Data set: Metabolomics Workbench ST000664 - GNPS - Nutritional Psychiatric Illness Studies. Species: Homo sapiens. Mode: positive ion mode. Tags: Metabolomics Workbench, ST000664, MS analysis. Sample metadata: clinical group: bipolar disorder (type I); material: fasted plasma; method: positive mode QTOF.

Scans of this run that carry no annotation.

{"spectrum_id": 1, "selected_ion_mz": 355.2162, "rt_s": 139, "data": [[295.1951, 100], [313.2049, 27], [355.2186, 9], [296.1940, 4], [98.9768, 1]]}

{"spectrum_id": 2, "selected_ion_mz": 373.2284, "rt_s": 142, "data": [[295.1945, 100], [313.2071, 27], [264.2461, 13], [263.2238, 13], [338.2847, 10], [245.2254, 8], [59.0622, 6], [135.1221, 3]]}

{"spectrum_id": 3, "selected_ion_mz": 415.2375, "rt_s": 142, "data": [[295.1932, 100], [355.2228, 28], [313.2039, 25], [373.2195, 5], [303.0787, 3], [281.1812, 1], [217.0246, 1], [167.1093, 1], [158.0175, 1]]}

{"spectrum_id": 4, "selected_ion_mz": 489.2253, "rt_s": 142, "data": [[489.2233, 100], [232.9814, 31], [250.9964, 23], [294.9888, 20], [148.8925, 9], [195.0421, 8], [429.1542, 5], [237.0933, 4], [217.0116, 4], [445.3452, 4]]}

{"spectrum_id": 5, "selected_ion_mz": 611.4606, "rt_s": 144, "data": [[551.4282, 100], [295.1953, 82], [313.2118, 36], [594.4761, 31], [267.0133, 16], [411.1713, 15], [280.2368, 13], [611.4641, 12], [551.4595, 12], [301.0677, 10]]}

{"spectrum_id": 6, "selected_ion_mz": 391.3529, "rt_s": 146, "data": [[149.0235, 100], [391.3513, 37], [59.0625, 30], [167.0348, 13], [279.1567, 13], [196.0411, 12], [195.0391, 11], [197.0381, 9], [261.1500, 8], [121.0222, 7]]}

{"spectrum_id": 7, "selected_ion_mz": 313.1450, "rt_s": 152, "data": [[149.0237, 100], [91.0529, 53], [313.1487, 38], [205.0887, 29], [239.0715, 12], [205.0722, 7], [118.0935, 5], [59.0621, 2]]}

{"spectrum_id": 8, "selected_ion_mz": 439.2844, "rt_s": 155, "data": [[321.2116, 100], [379.2613, 23], [339.2194, 19], [379.1667, 15], [422.3625, 14], [89.0632, 10], [214.9544, 9], [240.1445, 9], [133.0863, 8], [240.1605, 8]]}

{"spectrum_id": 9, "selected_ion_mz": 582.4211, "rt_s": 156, "data": [[524.3699, 100], [184.0744, 17], [506.3557, 9], [522.6973, 5], [104.1077, 5], [300.2958, 4], [283.2603, 3]]}

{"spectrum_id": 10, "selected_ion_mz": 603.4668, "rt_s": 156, "data": [[321.2103, 100], [603.4674, 67], [339.2156, 19], [395.1764, 5], [483.1790, 2], [543.2384, 1], [253.0912, 1]]}

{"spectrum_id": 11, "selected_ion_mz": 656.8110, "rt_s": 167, "data": [[639.3118, 100], [583.2498, 34], [637.3030, 30], [581.2443, 12], [582.2479, 10], [527.1853, 8], [640.3238, 6], [526.1810, 6], [656.8040, 6], [654.3288, 6]]}

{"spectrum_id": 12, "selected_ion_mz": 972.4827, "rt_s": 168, "data": [[637.3048, 100], [654.3269, 18], [660.2996, 15], [581.2551, 14], [581.2278, 9], [635.2128, 6]]}

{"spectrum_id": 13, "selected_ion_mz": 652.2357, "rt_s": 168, "data": [[635.2822, 100], [635.3036, 100], [530.2120, 72], [428.1914, 26], [321.2452, 22], [488.2041, 21], [184.0655, 8], [184.0817, 4]]}

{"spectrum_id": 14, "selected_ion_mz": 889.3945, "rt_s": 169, "data": [[253.0897, 100], [889.3911, 36], [695.3555, 29], [195.0365, 29], [59.0623, 8], [559.2108, 4], [831.3595, 2], [695.3122, 1]]}

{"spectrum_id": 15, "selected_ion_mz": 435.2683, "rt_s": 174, "data": [[353.2652, 100], [435.2676, 47], [314.9896, 34], [375.2481, 28], [301.2093, 16], [104.9907, 15], [333.0193, 15], [195.0358, 7], [59.0646, 3]]}

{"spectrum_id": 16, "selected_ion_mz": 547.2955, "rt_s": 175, "data": [[217.0179, 100], [427.0016, 28], [427.0251, 24], [445.0240, 16], [487.0335, 13], [487.0669, 13], [228.9715, 9], [467.2097, 8], [530.3683, 4], [487.2071, 4]]}

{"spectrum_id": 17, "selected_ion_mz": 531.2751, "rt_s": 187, "data": [[531.2748, 100], [119.0861, 44], [133.0651, 10], [397.2003, 10], [263.1277, 7], [411.1821, 5], [307.1171, 4], [235.1481, 2], [205.0864, 2], [111.0448, 1]]}

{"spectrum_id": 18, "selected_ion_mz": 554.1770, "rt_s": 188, "data": [[371.1012, 100], [355.0704, 67], [223.0644, 26], [281.0529, 22], [554.1787, 19], [266.9976, 18], [537.1486, 9], [207.0329, 7], [519.1403, 6], [297.0845, 6]]}

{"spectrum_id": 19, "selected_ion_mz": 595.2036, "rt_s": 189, "data": [[595.2028, 100], [59.0627, 27], [532.8345, 10], [515.3987, 6], [414.9529, 4], [401.1949, 4], [432.9769, 3], [559.4758, 3], [470.8345, 3], [391.3743, 3]]}

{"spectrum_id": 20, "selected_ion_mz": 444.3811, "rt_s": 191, "data": [[444.3784, 100], [59.0626, 64], [364.3268, 2], [347.3242, 2], [175.9167, 2], [299.1616, 2], [403.2026, 2], [253.9968, 1], [235.9785, 1], [151.0951, 1]]}

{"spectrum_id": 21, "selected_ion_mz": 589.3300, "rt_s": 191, "data": [[589.3267, 100], [59.0627, 25], [529.2774, 4], [553.2736, 3], [572.3239, 1], [532.1434, 1]]}

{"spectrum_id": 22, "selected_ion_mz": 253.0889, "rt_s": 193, "data": [[195.0361, 100], [116.9681, 61], [59.0625, 36], [253.0890, 9], [134.9782, 5], [88.9372, 2], [152.9897, 2], [114.9534, 2]]}

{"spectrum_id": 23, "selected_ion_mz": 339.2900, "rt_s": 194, "data": [[256.9621, 100], [158.9984, 61], [98.9770, 53], [219.0154, 27], [274.9670, 17], [227.0926, 16], [114.9606, 13], [177.0063, 12], [180.9769, 10], [279.0328, 8]]}

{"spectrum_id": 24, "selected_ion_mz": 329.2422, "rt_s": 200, "data": [[329.2403, 100], [174.9932, 8], [59.0634, 3], [195.0362, 2]]}

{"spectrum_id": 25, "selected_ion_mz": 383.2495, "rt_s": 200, "data": [[323.2273, 100], [341.2364, 26], [383.2536, 19], [309.2116, 7], [322.9922, 3], [81.0720, 2], [157.1029, 1]]}

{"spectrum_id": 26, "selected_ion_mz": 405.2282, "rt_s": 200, "data": [[405.2328, 100], [323.2374, 14], [217.0172, 13], [195.0330, 11], [341.2490, 10], [241.0364, 3], [211.0246, 3]]}

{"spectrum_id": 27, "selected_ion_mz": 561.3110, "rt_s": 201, "data": [[217.0175, 100], [367.2782, 8], [501.2642, 5], [501.1852, 3], [367.0840, 3], [501.1014, 2]]}

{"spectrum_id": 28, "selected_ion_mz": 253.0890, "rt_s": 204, "data": [[195.0360, 100], [116.9680, 60], [59.0624, 39], [253.0900, 10], [134.9785, 5], [152.9887, 3], [114.9521, 2], [88.9380, 2]]}

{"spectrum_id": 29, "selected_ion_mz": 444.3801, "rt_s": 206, "data": [[444.3782, 100], [59.0625, 82], [324.2322, 7], [427.3037, 4], [323.2248, 3], [384.2560, 3], [342.2460, 3], [399.2448, 2], [310.2158, 1], [347.3086, 1]]}

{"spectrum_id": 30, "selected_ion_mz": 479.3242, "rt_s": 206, "data": [[479.3204, 100], [59.0625, 34], [461.3839, 17], [443.3649, 14], [374.9729, 10], [355.0750, 10], [314.9817, 10], [195.0372, 9], [434.9623, 8], [399.2970, 8]]}

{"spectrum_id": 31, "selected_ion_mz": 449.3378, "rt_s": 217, "data": [[449.3396, 100], [59.0622, 83], [195.0372, 8], [388.9291, 5], [326.9372, 5], [342.3054, 4], [255.0059, 4], [238.9524, 4], [369.3029, 3], [244.8276, 3]]}

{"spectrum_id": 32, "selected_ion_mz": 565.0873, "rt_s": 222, "data": [[371.0544, 100], [195.0377, 20], [116.9691, 10], [329.0152, 5], [353.0472, 4], [311.0010, 3], [328.9996, 2], [505.2385, 1]]}

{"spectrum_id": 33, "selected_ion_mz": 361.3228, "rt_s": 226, "data": [[343.3125, 100], [361.3218, 34], [269.2779, 34], [57.0723, 9], [268.2746, 9], [71.0876, 6], [95.0842, 6], [240.9827, 5], [341.3280, 5], [124.1216, 5]]}

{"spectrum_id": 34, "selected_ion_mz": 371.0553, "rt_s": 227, "data": [[371.0532, 100], [195.0377, 62], [116.9678, 22], [329.0061, 14], [268.2630, 11], [59.0612, 8], [310.9940, 8], [134.9817, 5], [353.0417, 2], [232.9841, 2]]}

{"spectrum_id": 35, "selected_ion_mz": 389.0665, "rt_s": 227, "data": [[195.0362, 100], [116.9683, 24], [371.0538, 18], [389.0669, 7], [134.9770, 5], [329.0089, 2], [223.0630, 1], [195.1425, 1], [310.9995, 1]]}

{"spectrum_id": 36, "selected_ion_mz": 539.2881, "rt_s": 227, "data": [[479.2650, 100], [539.2860, 26], [405.2303, 19], [381.3018, 7], [213.0078, 4], [195.0429, 2]]}

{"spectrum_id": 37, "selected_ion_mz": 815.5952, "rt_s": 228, "data": [[815.5923, 100], [457.2838, 99], [755.5657, 45], [323.2250, 26], [681.5341, 10], [663.5208, 10], [397.2610, 8], [341.2358, 7], [415.2762, 7], [381.2923, 2]]}

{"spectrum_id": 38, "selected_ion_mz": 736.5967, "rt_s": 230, "data": [[360.3186, 100], [342.3100, 76], [377.3464, 66], [361.3196, 65], [359.3160, 62], [341.3058, 59], [557.4440, 48], [343.3091, 46], [378.2890, 38], [378.3512, 35]]}

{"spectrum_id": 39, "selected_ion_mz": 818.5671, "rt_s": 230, "data": [[818.5668, 100], [460.2610, 58], [323.2275, 11], [397.2618, 6], [755.5758, 6], [756.5645, 5], [341.2369, 3], [478.2766, 3], [663.5283, 2], [415.2714, 2]]}

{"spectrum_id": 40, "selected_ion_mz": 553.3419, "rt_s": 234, "data": [[195.0364, 100], [553.3474, 11], [116.9678, 9], [59.0629, 4], [359.3673, 4], [457.2827, 3], [323.2186, 3], [397.2625, 2], [152.9895, 2], [495.2328, 2]]}

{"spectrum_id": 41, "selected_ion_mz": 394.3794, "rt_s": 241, "data": [[59.0621, 100], [377.3266, 43], [293.0077, 30], [394.3781, 29], [232.9790, 17], [195.1234, 15], [150.0249, 15], [335.0472, 14], [151.0312, 10], [89.0595, 9]]}

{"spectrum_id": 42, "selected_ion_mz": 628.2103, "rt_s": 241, "data": [[371.1019, 100], [355.0711, 87], [223.0643, 27], [445.1208, 24], [281.0495, 23], [429.0877, 17], [266.9983, 15], [341.0212, 15], [593.1638, 9], [241.0742, 5]]}

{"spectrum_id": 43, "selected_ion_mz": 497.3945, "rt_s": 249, "data": [[497.4011, 100], [59.0621, 40], [256.9681, 10], [283.1705, 9], [377.0722, 7], [480.4096, 6], [417.3013, 4], [375.0007, 4], [184.0745, 3], [133.0886, 3]]}

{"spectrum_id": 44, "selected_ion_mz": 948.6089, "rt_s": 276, "data": [[259.1677, 100], [913.5953, 30], [595.2795, 30], [689.3196, 28], [801.4515, 20], [635.3984, 15], [539.2283, 14], [913.5641, 9], [875.5336, 9], [857.5239, 9]]}

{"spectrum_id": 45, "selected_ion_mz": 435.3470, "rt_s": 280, "data": [[435.3436, 100], [379.2723, 44], [314.9854, 29], [365.2659, 29], [309.1991, 26], [376.2991, 24], [323.2196, 22], [125.0589, 22], [375.0189, 19], [225.1144, 19]]}

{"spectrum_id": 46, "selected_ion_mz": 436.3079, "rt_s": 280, "data": [[436.3130, 100], [376.2906, 52], [376.2759, 19], [149.0245, 18], [374.2765, 11], [394.2973, 10], [127.1514, 7], [419.3169, 6], [394.3089, 6], [244.9267, 5]]}

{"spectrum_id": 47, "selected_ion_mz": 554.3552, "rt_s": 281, "data": [[217.0188, 100], [355.0656, 52], [371.1037, 47], [554.3597, 28], [281.0564, 26], [494.2872, 8], [492.2841, 8], [268.9708, 8], [436.3207, 7], [537.1733, 5]]}

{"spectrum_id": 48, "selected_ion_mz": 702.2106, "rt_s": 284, "data": [[702.2149, 100], [355.0699, 60], [371.1017, 53], [445.1226, 38], [429.0902, 37], [341.0192, 28], [281.0509, 19], [223.0635, 17], [267.0006, 12], [297.0831, 8]]}

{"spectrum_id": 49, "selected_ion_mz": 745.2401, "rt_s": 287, "data": [[745.2333, 100], [59.0621, 14], [184.0785, 7], [184.0699, 3], [86.0956, 1], [125.1065, 1]]}

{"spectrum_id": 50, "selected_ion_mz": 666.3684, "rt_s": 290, "data": [[666.3681, 100], [621.3102, 91], [509.1846, 11], [565.2465, 7], [433.1507, 2], [453.1186, 2], [335.1777, 2], [279.1146, 2], [271.2072, 1], [223.0524, 1]]}

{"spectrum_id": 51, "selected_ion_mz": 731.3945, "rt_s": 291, "data": [[731.3898, 100], [111.0926, 71], [184.0707, 5], [643.3092, 2], [643.2823, 1], [109.0737, 1], [646.3053, 1]]}

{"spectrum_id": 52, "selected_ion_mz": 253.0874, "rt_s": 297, "data": [[195.0358, 100], [116.9680, 64], [59.0628, 40], [253.0888, 10], [134.9784, 6], [152.9892, 3], [114.9515, 2], [88.9373, 2]]}

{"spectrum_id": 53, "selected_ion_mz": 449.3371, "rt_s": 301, "data": [[449.3358, 100], [59.0619, 96], [388.9757, 11], [255.0063, 2]]}

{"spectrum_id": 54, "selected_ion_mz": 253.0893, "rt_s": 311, "data": [[195.0359, 100], [116.9682, 70], [59.0628, 34], [253.0879, 9], [134.9790, 6], [114.9511, 3], [88.9374, 3], [152.9893, 2]]}

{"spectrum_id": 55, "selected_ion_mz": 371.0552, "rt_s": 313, "data": [[371.0562, 100], [195.0360, 99], [59.0626, 52], [116.9669, 40], [329.0077, 32], [310.9973, 18], [232.9814, 15], [268.2672, 15], [293.0051, 12], [268.9482, 10]]}

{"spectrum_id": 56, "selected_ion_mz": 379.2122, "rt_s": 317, "data": [[149.0241, 100], [214.9529, 83], [258.9727, 70], [256.9601, 60], [217.0201, 34], [349.2492, 31], [274.9879, 24], [275.0656, 24], [379.2149, 20], [280.0901, 15]]}

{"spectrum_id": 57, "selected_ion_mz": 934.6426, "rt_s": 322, "data": [[934.6403, 100], [749.4268, 22], [693.3644, 14], [527.3008, 12], [637.3014, 10], [731.4148, 9], [471.2368, 7], [805.4915, 7], [581.2397, 7], [675.3565, 6]]}

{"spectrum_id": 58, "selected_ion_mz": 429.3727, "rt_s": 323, "data": [[165.0916, 100], [429.3699, 59], [383.3375, 31], [371.0535, 28], [341.0210, 15], [195.0341, 12], [371.3313, 11], [205.1237, 11], [179.1066, 7], [326.3291, 7]]}

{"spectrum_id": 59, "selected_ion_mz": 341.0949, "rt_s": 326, "data": [[341.0962, 100], [165.0708, 5], [136.9267, 4], [152.0588, 4], [259.0601, 3], [91.0581, 3], [228.0952, 3], [220.9539, 3], [171.0574, 3], [59.0631, 3]]}

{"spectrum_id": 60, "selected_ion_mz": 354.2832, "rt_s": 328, "data": [[103.0778, 100], [175.1321, 52], [59.0532, 43], [233.9885, 33], [294.0008, 33], [319.1840, 17], [319.2256, 13], [163.1420, 12], [101.0961, 12], [232.9756, 11]]}
